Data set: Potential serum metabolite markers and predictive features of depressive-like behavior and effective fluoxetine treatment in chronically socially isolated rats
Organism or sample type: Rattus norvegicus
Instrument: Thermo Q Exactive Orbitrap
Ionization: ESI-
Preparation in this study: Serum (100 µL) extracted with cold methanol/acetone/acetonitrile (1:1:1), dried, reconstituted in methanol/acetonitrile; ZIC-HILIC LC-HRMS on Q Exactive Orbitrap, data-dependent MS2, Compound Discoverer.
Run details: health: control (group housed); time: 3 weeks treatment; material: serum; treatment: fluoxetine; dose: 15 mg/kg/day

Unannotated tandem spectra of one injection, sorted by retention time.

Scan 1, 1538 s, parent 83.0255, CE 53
83.0256 = 100

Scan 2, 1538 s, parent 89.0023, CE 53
71.0140 = 100
87.0094 = 73

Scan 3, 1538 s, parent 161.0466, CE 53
73.0297 = 95
82.0662 = 100
135.9675 = 95

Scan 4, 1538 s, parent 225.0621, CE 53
53.6888 = 71
55.1297 = 73
57.2420 = 65
75.1137 = 73
140.6334 = 94
155.6999 = 78
181.8358 = 100
190.5125 = 94
211.9183 = 79

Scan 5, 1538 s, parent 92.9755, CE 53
50.0515 = 89
53.0232 = 73
56.0043 = 85
65.0145 = 100
81.8704 = 82

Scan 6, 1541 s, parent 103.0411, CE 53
57.0344 = 39
59.0136 = 100
73.0296 = 42
103.0412 = 45

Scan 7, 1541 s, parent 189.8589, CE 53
61.9882 = 71
72.9991 = 28
103.9467 = 29
143.8663 = 100
161.8770 = 98
177.0834 = 37

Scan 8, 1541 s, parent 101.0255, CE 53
58.3736 = 100
59.3072 = 90

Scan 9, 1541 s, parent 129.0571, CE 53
60.9269 = 73
85.0665 = 100
91.9768 = 86
94.0088 = 95

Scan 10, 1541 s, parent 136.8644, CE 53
50.0467 = 24
82.0465 = 22
93.0355 = 100
136.8640 = 67

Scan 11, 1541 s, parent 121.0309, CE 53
62.0389 = 20
79.6706 = 22
95.7839 = 22
121.0309 = 100

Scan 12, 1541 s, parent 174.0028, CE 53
56.8712 = 10
60.1234 = 10
60.3954 = 10
61.9882 = 100
64.5612 = 11
91.9739 = 15
110.4670 = 12

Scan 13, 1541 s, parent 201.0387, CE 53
62.6938 = 29
63.3786 = 38
68.7566 = 31
72.9833 = 37
89.0251 = 100
155.5744 = 43
162.7896 = 32
190.5091 = 37

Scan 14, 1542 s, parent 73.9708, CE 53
50.4296 = 66
51.7862 = 75
55.3935 = 74
61.7127 = 83
68.8399 = 100
71.3670 = 80

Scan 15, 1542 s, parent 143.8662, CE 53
51.9057 = 88
54.6165 = 86
55.5887 = 98
69.1498 = 94
97.4979 = 100

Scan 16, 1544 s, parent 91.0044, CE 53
54.9426 = 76
56.5601 = 73
64.2496 = 95
69.7227 = 100
75.8808 = 95

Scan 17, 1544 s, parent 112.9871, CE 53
58.2567 = 11
68.9958 = 100
100.7036 = 13
103.6841 = 12

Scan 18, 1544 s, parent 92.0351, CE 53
64.5499 = 11
67.5495 = 11
83.1603 = 13
92.0352 = 100

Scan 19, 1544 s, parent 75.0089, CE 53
52.7825 = 10
56.0265 = 10
65.6152 = 11
75.0089 = 100

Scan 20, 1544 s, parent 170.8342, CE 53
50.5322 = 55
58.3660 = 40
70.3315 = 42
90.9784 = 49
170.8345 = 100

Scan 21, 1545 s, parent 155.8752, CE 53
50.0561 = 13
57.9755 = 100
75.0805 = 13
155.8757 = 26

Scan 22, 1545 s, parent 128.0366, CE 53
84.3758 = 72
116.2230 = 73
128.0366 = 100

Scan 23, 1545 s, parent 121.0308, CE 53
52.6168 = 57
56.1807 = 48
61.9883 = 100
62.7404 = 54
70.4661 = 63
75.2635 = 56
95.9032 = 58
105.8584 = 56

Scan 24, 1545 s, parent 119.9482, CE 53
53.6691 = 17
55.7468 = 16
61.9882 = 100
67.3360 = 18
76.1632 = 19
76.3091 = 16
79.5382 = 17
79.8398 = 19
85.5614 = 22
103.8431 = 18

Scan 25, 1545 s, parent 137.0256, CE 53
59.9571 = 15
70.0316 = 19
88.9950 = 16
93.0354 = 100
137.0262 = 19

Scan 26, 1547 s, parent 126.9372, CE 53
50.0835 = 35
51.1277 = 34
60.4228 = 38
61.9424 = 32
64.4674 = 34
65.5303 = 36
78.5888 = 39
82.9465 = 100
112.4430 = 44
121.0503 = 41

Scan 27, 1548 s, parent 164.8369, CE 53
50.1102 = 14
56.2183 = 16
57.9094 = 13
62.6063 = 16
65.4419 = 14
76.8149 = 16
136.5297 = 17
149.7592 = 18
164.8367 = 100

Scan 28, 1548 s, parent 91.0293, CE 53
52.1021 = 43
55.4675 = 41
63.2441 = 46
67.5072 = 47
69.9116 = 42
72.0215 = 65
91.0296 = 100

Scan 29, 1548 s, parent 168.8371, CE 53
50.1687 = 80
52.1031 = 100
60.9981 = 95
62.3889 = 82
64.2115 = 83
67.2447 = 90
68.2111 = 100
73.7196 = 84
78.8630 = 93
86.3199 = 86
129.1826 = 99

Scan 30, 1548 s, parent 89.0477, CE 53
71.0139 = 100
87.0094 = 54

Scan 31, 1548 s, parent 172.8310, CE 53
59.3446 = 68
66.7324 = 79
69.6049 = 64
78.0536 = 80
84.6358 = 100
97.6239 = 84
108.3211 = 74
142.0012 = 76

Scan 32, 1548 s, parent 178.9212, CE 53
57.9755 = 100
73.8546 = 93
80.7261 = 63
120.9290 = 79

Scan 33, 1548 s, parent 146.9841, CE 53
61.9883 = 100
89.0255 = 4

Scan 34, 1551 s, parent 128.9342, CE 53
67.5106 = 53
72.8415 = 58
79.4093 = 55
84.9436 = 100

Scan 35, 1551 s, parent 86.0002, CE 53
53.3840 = 35
54.9743 = 30
60.8521 = 31
70.0287 = 29
86.0001 = 100

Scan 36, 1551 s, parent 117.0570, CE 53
54.9604 = 28
65.9165 = 28
94.9528 = 30
99.9267 = 100
117.0574 = 40

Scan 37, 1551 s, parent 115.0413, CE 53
64.5138 = 100
83.8470 = 87
87.8580 = 94

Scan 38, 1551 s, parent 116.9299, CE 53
54.0713 = 28
67.9809 = 31
73.0296 = 33
99.9267 = 100
116.9299 = 97

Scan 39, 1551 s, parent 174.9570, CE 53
51.8137 = 47
57.1155 = 57
69.4322 = 54
74.3478 = 57
87.8275 = 63
96.2644 = 67
104.0757 = 61
118.9674 = 100
149.3022 = 58
153.6565 = 56
161.4817 = 62

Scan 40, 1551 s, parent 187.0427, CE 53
90.0443 = 32
93.1301 = 39
115.0223 = 100
187.0430 = 51

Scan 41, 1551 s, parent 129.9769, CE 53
55.7483 = 66
58.0045 = 65
61.9885 = 100
72.1447 = 72
87.2734 = 89
91.7610 = 79
95.2315 = 80

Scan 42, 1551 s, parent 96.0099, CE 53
51.1140 = 42
52.2520 = 48
52.3237 = 43
52.5582 = 42
60.7787 = 47
68.0142 = 100
68.3894 = 51
68.5582 = 46
70.5745 = 52
77.4450 = 47
91.0410 = 51
91.5339 = 51
91.9743 = 63

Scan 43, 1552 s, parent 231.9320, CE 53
54.4391 = 63
58.0148 = 64
64.2148 = 62
65.6617 = 79
83.9688 = 79
91.9743 = 100
93.7539 = 66
112.3220 = 74
114.3797 = 72
122.7323 = 80
155.5636 = 71
159.4939 = 69
185.3473 = 86

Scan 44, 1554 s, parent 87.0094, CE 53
66.9502 = 35
84.7596 = 33
87.0093 = 100

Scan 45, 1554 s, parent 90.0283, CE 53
56.0234 = 4
62.4695 = 6
77.8325 = 5
90.0284 = 100

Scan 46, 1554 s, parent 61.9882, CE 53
61.9883 = 100

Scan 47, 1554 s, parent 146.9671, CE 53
61.9883 = 100

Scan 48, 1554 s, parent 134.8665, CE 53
52.0244 = 12
69.0333 = 14
91.9744 = 16
120.9080 = 17
134.8669 = 100

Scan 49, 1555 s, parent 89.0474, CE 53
71.0139 = 100
87.0094 = 63

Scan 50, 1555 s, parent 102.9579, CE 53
57.0343 = 36
59.0137 = 100
64.9185 = 31
73.0297 = 43

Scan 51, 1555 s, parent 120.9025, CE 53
52.9428 = 89
64.8838 = 88
65.0249 = 100
